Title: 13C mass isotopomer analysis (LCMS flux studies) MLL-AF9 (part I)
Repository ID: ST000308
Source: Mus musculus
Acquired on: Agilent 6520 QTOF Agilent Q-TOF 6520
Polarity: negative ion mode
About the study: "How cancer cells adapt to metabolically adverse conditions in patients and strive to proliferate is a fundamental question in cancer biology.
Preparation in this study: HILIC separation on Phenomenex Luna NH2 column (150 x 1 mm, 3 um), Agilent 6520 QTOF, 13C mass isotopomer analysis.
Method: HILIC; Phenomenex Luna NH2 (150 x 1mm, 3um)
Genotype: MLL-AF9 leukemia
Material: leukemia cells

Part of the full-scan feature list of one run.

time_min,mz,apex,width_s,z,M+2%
1.86,428.308,1.7e3,10,-,-
1.86,452.320,1.3e3,16,-,-
1.86,525.297,1.2e3,11,-,-
1.86,425.154,1.2e3,9,-,-
1.87,452.173,5.5e3,18,-,-
1.87,375.283,4.0e3,11,-,-
1.87,463.321,3.6e3,13,-,-
1.87,343.169,3.0e3,19,1,-
1.87,607.286,2.8e3,18,1,-
1.87,645.128,2.5e3,16,1,66
1.87,369.247,2.4e3,25,-,-
1.87,556.317,1.7e3,14,-,-
1.87,428.315,1.7e3,15,-,-
1.87,516.294,1.5e3,18,-,-
1.87,380.261,1.2e3,15,-,-
1.89,818.489,4.7e3,17,1,-
1.89,766.536,4.1e3,14,1,-
1.89,387.273,3.5e3,13,-,-
1.89,475.361,2.7e3,21,-,-
1.89,719.152,2.6e3,16,1,80
1.89,461.336,2.4e3,6,-,-
1.89,580.344,2.1e3,19,-,-
1.89,521.107,1.9e3,15,-,-
1.89,533.124,1.8e3,17,-,-
1.89,91.022,1.8e3,13,-,-
1.89,303.231,1.4e3,10,-,-
1.91,674.518,3.6e3,10,-,-
1.91,401.323,3.5e3,17,-,-
1.91,450.348,3.1e3,14,-,-
1.91,605.481,3.1e3,5,-,-
1.91,554.339,2.8e3,12,-,-
1.91,579.354,1.8e3,11,-,-
1.91,91.024,1.4e3,7,-,-
1.91,581.349,1.4e3,15,-,-
1.91,558.322,1.4e3,11,-,-
1.92,780.569,3.9e3,22,-,-
1.92,778.576,3.3e3,17,1,-
1.92,754.572,3.1e3,19,-,-
1.92,652.539,2.7e3,10,-,-
1.92,782.626,2.6e3,4,-,-
1.92,724.490,2.4e3,13,2,-
1.92,717.593,1.6e3,7,-,-
1.92,725.501,1.5e3,8,-,-
1.92,385.257,1.5e3,12,-,-
1.92,373.298,1.5e3,23,-,-
1.92,722.148,1.2e3,17,1,-
1.92,464.323,1.2e3,9,-,-
1.94,804.604,3.3e3,14,1,-
1.94,869.679,2.8e3,14,1,82
1.94,793.168,2.3e3,21,1,84
1.94,436.288,1.8e3,15,-,-
1.94,665.302,1.3e3,21,-,-
1.96,792.576,3.8e3,17,1,-
1.96,757.603,2.2e3,8,-,-
1.96,756.574,1.8e3,19,-,-
1.96,336.325,1.3e3,16,-,-
1.97,539.319,3.4e3,14,1,-
1.97,873.699,2.7e3,15,1,-
1.99,533.398,5.2e3,8,1,19
1.99,830.625,3.6e3,14,1,-
1.99,600.519,3.4e3,18,-,-
1.99,729.422,2.8e3,12,1,-
1.99,477.362,2.8e3,18,-,-
1.99,515.283,2.6e3,6,-,-
1.99,489.342,2.0e3,10,-,-
1.99,832.610,1.9e3,24,1,-
1.99,868.688,1.5e3,15,-,-
1.99,433.141,1.3e3,6,-,-
1.99,333.227,1.3e3,19,-,-
2.01,806.593,5.7e3,21,1,-
2.01,426.352,5.6e3,7,1,-
2.01,405.303,4.4e3,31,-,-
2.01,575.448,4.1e3,6,-,-
2.01,711.461,3.9e3,5,1,-
2.01,808.620,3.2e3,5,-,-
2.01,676.537,3.2e3,14,-,-
2.01,794.558,3.1e3,18,-,-
2.01,461.351,2.9e3,10,1,-
2.01,240.059,2.1e3,21,-,-
2.01,717.597,1.9e3,12,-,-
2.01,429.319,1.9e3,8,-,-
2.01,271.101,1.9e3,23,-,-
2.01,810.671,1.8e3,10,-,-
2.01,311.296,1.8e3,7,-,-
2.01,872.661,1.5e3,10,-,-
2.01,467.178,1.3e3,8,-,-
2.01,785.664,1.3e3,19,-,-
2.01,501.409,1.3e3,15,-,-
2.02,693.650,4.9e3,8,-,-
2.02,673.523,4.3e3,10,-,-
2.02,793.306,2.8e3,14,1,51
2.02,757.612,2.8e3,8,-,-
2.02,765.398,2.8e3,15,1,58
2.02,509.357,2.7e3,17,1,46
2.02,834.615,2.5e3,27,1,48
2.02,781.573,2.0e3,23,-,-
2.02,574.492,1.8e3,16,-,-
2.02,772.584,1.7e3,18,-,-
2.02,852.648,1.5e3,19,-,-
2.02,623.408,1.3e3,7,-,-
2.04,411.261,4.2e3,11,1,-
2.04,281.246,3.0e3,20,-,-
2.04,795.583,1.9e3,11,-,-
2.04,224.027,1.8e3,22,-,-
2.04,816.610,1.8e3,28,-,-
2.04,577.442,1.7e3,5,-,-
2.04,777.576,1.7e3,10,-,-
2.04,515.429,1.5e3,17,-,-
2.04,826.592,1.4e3,22,-,-
2.04,659.368,1.2e3,8,-,-
2.06,790.595,5.5e3,28,1,-
2.06,459.366,3.8e3,18,-,-
2.06,791.595,3.7e3,26,-,-
2.06,289.084,3.3e3,10,-,-
2.06,648.626,2.6e3,14,1,-
2.06,731.574,1.9e3,27,-,-
2.06,614.361,1.7e3,15,-,-
2.06,758.599,1.6e3,10,-,-
2.06,483.353,1.4e3,11,-,-
2.06,620.592,1.3e3,16,-,-
2.06,480.176,1.3e3,15,-,-
2.06,566.547,1.2e3,10,-,-
2.06,241.067,1.2e3,15,-,-
2.07,377.294,2.0e3,19,-,-
2.07,828.614,1.5e3,12,-,-
2.09,646.606,3.8e3,15,1,-
2.09,134.894,2.5e3,22,-,-
2.09,618.489,1.7e3,12,-,-
2.09,872.185,1.7e3,9,-,-
2.09,647.604,1.7e3,12,-,-
2.11,693.640,4.6e3,5,-,-
2.11,695.643,3.1e3,14,-,-
2.11,408.280,2.1e3,6,-,-
2.11,613.501,1.3e3,9,-,-
2.11,767.559,1.3e3,9,-,-
2.12,381.257,3.3e3,26,-,-
2.12,372.301,3.2e3,19,-,-
2.12,530.312,3.0e3,14,1,-
2.12,600.365,1.7e3,17,-,-
2.12,128.034,1.4e3,16,-,-
2.12,523.358,1.2e3,11,-,-
2.14,665.556,5.4e3,12,-,-
2.14,827.593,2.5e3,12,-,-
2.14,639.509,2.2e3,18,-,-
2.14,738.546,1.6e3,7,-,-
2.16,727.995,1.9e3,17,-,-
2.16,637.494,1.8e3,7,-,-
2.16,705.990,1.4e3,18,-,-
2.16,855.980,1.2e3,13,-,-
2.17,805.985,4.1e3,17,-,-
2.17,599.368,3.9e3,16,-,-
2.17,591.317,2.1e3,15,-,-
2.17,739.530,1.5e3,6,1,-
2.19,694.638,5.5e3,12,-,-
2.19,437.309,4.0e3,13,-,-
2.19,716.436,2.6e3,10,-,-
2.19,674.586,2.6e3,12,-,-
2.19,698.627,2.1e3,5,-,-
2.19,717.434,2.1e3,5,1,-
2.19,460.367,1.3e3,18,-,-
2.21,799.558,1.4e3,9,-,-
2.21,211.132,1.3e3,10,-,-
2.21,424.140,1.2e3,4,-,-
2.22,739.337,4.5e3,16,1,28
2.22,697.624,2.2e3,13,-,-
2.22,616.531,1.7e3,8,-,-
2.22,831.601,1.6e3,10,-,-
2.22,738.556,1.5e3,15,-,-
2.22,158.082,1.4e3,8,-,-
2.24,691.583,5.6e3,10,-,-
2.24,617.496,4.8e3,16,1,36
2.24,711.603,4.1e3,8,-,-
2.24,645.568,4.0e3,9,-,-
2.24,392.826,2.9e3,9,-,-
2.24,747.374,1.6e3,17,1,74
2.24,731.568,1.6e3,10,-,-
2.24,601.365,1.4e3,9,-,-
2.24,590.166,1.3e3,7,-,-
2.26,706.615,4.8e3,5,-,-
2.26,709.510,4.4e3,9,-,-
2.26,645.583,4.1e3,20,1,-
2.26,615.514,3.4e3,8,-,-
2.26,713.621,3.4e3,20,-,-
2.26,383.067,2.9e3,10,-,-
2.26,426.787,2.7e3,12,-,-
2.26,717.580,2.2e3,16,1,-
2.26,828.573,2.1e3,9,-,-
2.26,739.545,1.9e3,6,-,-
2.26,589.469,1.9e3,11,-,-
2.26,767.569,1.5e3,13,-,-
2.26,433.139,1.4e3,7,-,-
2.26,438.309,1.4e3,12,-,-
2.27,695.174,5.4e3,8,-,-
2.27,687.427,5.1e3,8,-,-
2.27,397.090,4.8e3,8,1,-
2.27,753.556,4.6e3,28,1,68
2.27,390.828,4.4e3,11,-,-
2.27,388.830,3.8e3,13,-,-
2.27,614.555,3.6e3,16,-,-
2.27,695.633,3.5e3,4,-,-
2.27,709.619,3.2e3,12,-,-
2.27,385.064,3.0e3,5,-,-
2.27,469.118,2.9e3,10,1,-
2.27,714.623,2.7e3,11,-,-
2.27,697.173,2.7e3,10,-,-
2.27,589.168,2.6e3,10,1,62
2.27,640.570,2.5e3,19,-,-
2.27,650.463,2.5e3,6,-,-
2.27,698.616,2.5e3,4,1,-
2.27,577.126,2.1e3,7,-,-
2.27,116.928,1.9e3,13,-,-
2.27,1090.243,1.6e3,6,-,-
2.27,428.785,1.4e3,13,-,-
2.29,516.150,4.2e3,9,-,-
2.29,575.116,3.6e3,7,1,-
2.29,463.349,3.1e3,5,-,-
2.29,1091.241,2.3e3,6,-,-
2.29,386.828,2.1e3,14,-,-
2.29,249.159,2.1e3,7,-,-
2.29,471.108,1.6e3,7,-,-
2.29,590.480,1.3e3,10,-,-
2.31,401.049,5.6e3,4,-,-
2.31,713.183,5.6e3,6,1,51
2.31,659.197,5.5e3,5,-,-
2.31,410.311,5.2e3,4,-,-
2.31,539.138,3.9e3,6,-,-
2.31,593.128,3.5e3,4,-,-
2.31,724.481,2.5e3,5,-,-
2.31,773.151,2.3e3,6,-,-
2.31,437.134,1.9e3,17,-,-
2.31,346.121,1.9e3,7,-,-
2.31,775.150,1.8e3,7,-,-
2.31,553.192,1.5e3,7,-,-
2.32,514.307,5.1e3,7,-,-
2.32,579.335,4.5e3,4,-,-
2.32,369.240,3.9e3,40,-,-
2.32,211.078,3.8e3,5,-,-
2.32,491.354,3.7e3,5,-,-
2.32,543.102,2.9e3,4,-,-
2.32,419.082,2.4e3,4,-,-
2.32,349.081,2.1e3,5,-,-
2.32,93.034,1.7e3,5,-,-
2.34,588.259,5.7e3,7,-,-
2.34,626.350,4.0e3,5,-,-
2.34,574.306,3.9e3,7,1,-
2.34,281.246,3.8e3,4,-,-
2.34,536.320,3.6e3,6,-,-
2.34,539.344,3.4e3,4,-,-
2.34,1079.679,3.3e3,4,1,-
2.34,894.942,2.8e3,5,-,-
2.34,844.944,2.7e3,5,-,-
2.34,794.949,2.7e3,6,-,-
2.34,944.940,2.6e3,5,-,-
2.34,608.388,2.3e3,4,-,-
2.34,994.936,1.9e3,5,-,-
2.34,644.958,1.9e3,8,-,-
2.34,581.070,1.7e3,11,-,-
2.34,264.158,1.6e3,4,-,-
2.34,597.357,1.4e3,21,-,-
2.34,619.290,1.4e3,7,-,-
2.34,804.536,1.3e3,5,-,-
2.36,604.314,4.7e3,9,-,-
2.36,1081.690,4.6e3,5,1,-
2.36,1037.666,3.7e3,4,1,-
2.36,1012.650,3.5e3,4,1,38
2.36,224.067,3.5e3,6,-,-
2.36,513.316,3.0e3,7,-,-
2.36,680.447,2.9e3,7,-,-
2.36,1041.680,2.7e3,5,1,-
2.36,744.949,2.4e3,6,-,-
2.36,296.081,2.3e3,7,-,-
2.36,694.955,2.1e3,8,-,-
2.36,591.256,1.8e3,7,-,-
2.36,1065.695,1.7e3,5,-,-
2.37,616.287,5.5e3,7,1,67
2.37,1010.564,3.5e3,4,-,-
2.37,356.101,3.1e3,7,-,-
2.37,780.515,2.2e3,5,1,-
2.37,241.081,2.2e3,10,-,-
2.37,336.265,2.1e3,11,-,-
2.37,227.200,1.6e3,30,-,-
2.37,430.971,1.5e3,5,-,-
2.37,594.962,1.5e3,6,-,-
2.37,732.508,1.4e3,12,-,-
2.37,632.265,1.4e3,6,-,-
2.37,544.964,1.4e3,7,-,-
2.39,656.406,5.2e3,9,1,53
2.39,586.365,3.5e3,10,-,-
2.39,1190.583,3.1e3,6,1,-
2.39,251.029,1.7e3,8,-,-
2.39,757.502,1.5e3,8,-,-
2.39,494.964,1.2e3,6,-,-
2.39,620.296,1.2e3,4,-,-
2.41,806.559,3.5e3,18,1,-
2.41,682.424,2.6e3,8,-,-
2.41,848.641,2.4e3,36,-,-
2.41,153.991,1.8e3,18,-,-
2.41,793.575,1.5e3,14,-,-
2.42,758.497,3.1e3,28,1,-
2.42,836.427,2.8e3,7,1,-
2.42,497.252,2.4e3,16,1,41
2.42,832.557,2.3e3,25,1,-
2.42,708.441,2.2e3,6,1,46
2.44,590.360,3.3e3,9,-,-
2.44,756.499,3.2e3,11,-,-
2.44,734.465,2.2e3,7,-,-
2.44,766.530,2.0e3,18,1,-
2.44,816.587,1.5e3,5,-,-
2.44,280.983,1.4e3,20,-,-
2.44,592.355,1.3e3,7,-,-
2.44,730.558,1.2e3,18,-,-
2.46,804.400,4.6e3,6,1,-
2.46,305.081,2.7e3,5,-,-
2.46,539.252,2.5e3,17,-,-
2.46,791.594,2.0e3,17,-,-
2.46,662.548,1.9e3,7,-,-
2.46,666.598,1.3e3,45,-,-
2.47,670.424,1.8e3,12,-,-
2.47,619.435,1.5e3,8,-,-
2.49,794.523,4.3e3,12,1,-
2.49,673.480,3.6e3,28,-,-
2.49,258.920,3.4e3,32,-,-
2.49,792.574,2.7e3,14,-,-
2.49,744.539,2.3e3,25,-,-
2.49,753.549,1.9e3,17,-,-
2.49,760.489,1.5e3,6,-,-
2.51,579.080,2.2e3,12,-,-
2.51,674.499,2.1e3,29,-,-
2.51,756.507,1.9e3,31,-,-
2.51,489.276,1.9e3,9,-,-
2.51,525.146,1.2e3,18,-,-
2.52,647.465,4.9e3,31,1,-
2.52,675.496,2.8e3,29,-,-
2.52,232.924,1.9e3,31,-,-
2.52,835.577,1.6e3,6,-,-
2.54,111.019,4.5e3,16,1,-
2.54,473.281,4.3e3,6,1,-
2.54,847.639,3.9e3,68,-,-
2.54,734.486,1.4e3,5,-,-
2.54,676.509,1.4e3,10,-,-
2.56,768.549,5.3e3,26,-,-
2.56,794.528,4.3e3,19,-,-
2.56,653.301,3.8e3,7,-,-
2.56,349.239,2.5e3,6,-,-
2.56,748.479,2.0e3,18,-,-
2.56,263.045,1.9e3,19,-,-
2.56,699.493,1.5e3,21,-,-
2.56,230.985,1.3e3,25,-,-
2.57,796.526,4.5e3,15,-,-
2.57,776.552,2.8e3,59,1,-
2.57,335.225,2.7e3,7,-,-
2.57,351.222,2.5e3,8,-,-
2.57,798.515,2.5e3,7,-,-
2.57,703.538,2.1e3,19,-,-
2.57,849.649,1.7e3,26,-,-
2.57,633.491,1.6e3,27,-,-
2.57,326.037,1.6e3,118,-,-
2.57,439.273,1.4e3,6,-,-
2.57,722.462,1.3e3,16,-,-
2.57,407.158,1.2e3,11,-,-
2.59,528.273,3.8e3,8,1,-
2.59,881.507,1.4e3,7,-,-
2.61,381.232,5.3e3,8,1,-
2.61,669.296,3.4e3,8,1,-
2.61,425.258,3.3e3,5,-,-
2.61,368.977,2.0e3,5,-,-
2.61,466.156,1.7e3,7,-,-
2.61,858.546,1.5e3,25,-,-
2.61,330.918,1.4e3,34,-,-
2.61,504.271,1.4e3,6,-,-
2.61,180.989,1.3e3,30,-,-
2.61,774.487,1.3e3,17,-,-
2.62,775.460,4.1e3,7,1,-
2.62,834.577,3.5e3,27,-,-
2.62,323.191,1.9e3,7,-,-
2.62,708.484,1.7e3,18,1,-
2.62,469.284,1.7e3,7,-,-
2.66,710.455,5.2e3,20,1,57
2.66,250.143,4.6e3,7,-,-
2.66,684.438,4.3e3,20,1,57
2.66,261.056,1.6e3,48,-,-
2.66,208.934,1.6e3,65,-,-
2.66,401.046,1.3e3,15,-,-
2.66,312.908,1.3e3,26,-,-
2.67,397.227,2.9e3,5,-,-
2.67,815.493,2.4e3,7,-,-
2.69,811.539,4.5e3,26,-,-
2.69,837.545,2.4e3,12,-,-
2.69,785.519,2.3e3,35,-,-
2.69,435.315,1.4e3,9,-,-
2.69,713.449,1.3e3,14,-,-
2.71,812.539,4.2e3,25,-,-
2.71,420.092,3.2e3,7,-,-
2.71,835.539,3.1e3,7,-,-
2.71,130.992,1.6e3,42,-,-
2.72,417.209,3.5e3,7,1,-
2.72,790.576,2.4e3,24,-,-
2.72,739.469,2.0e3,5,-,-
2.72,798.533,1.9e3,8,-,-
2.72,349.203,1.6e3,7,-,-
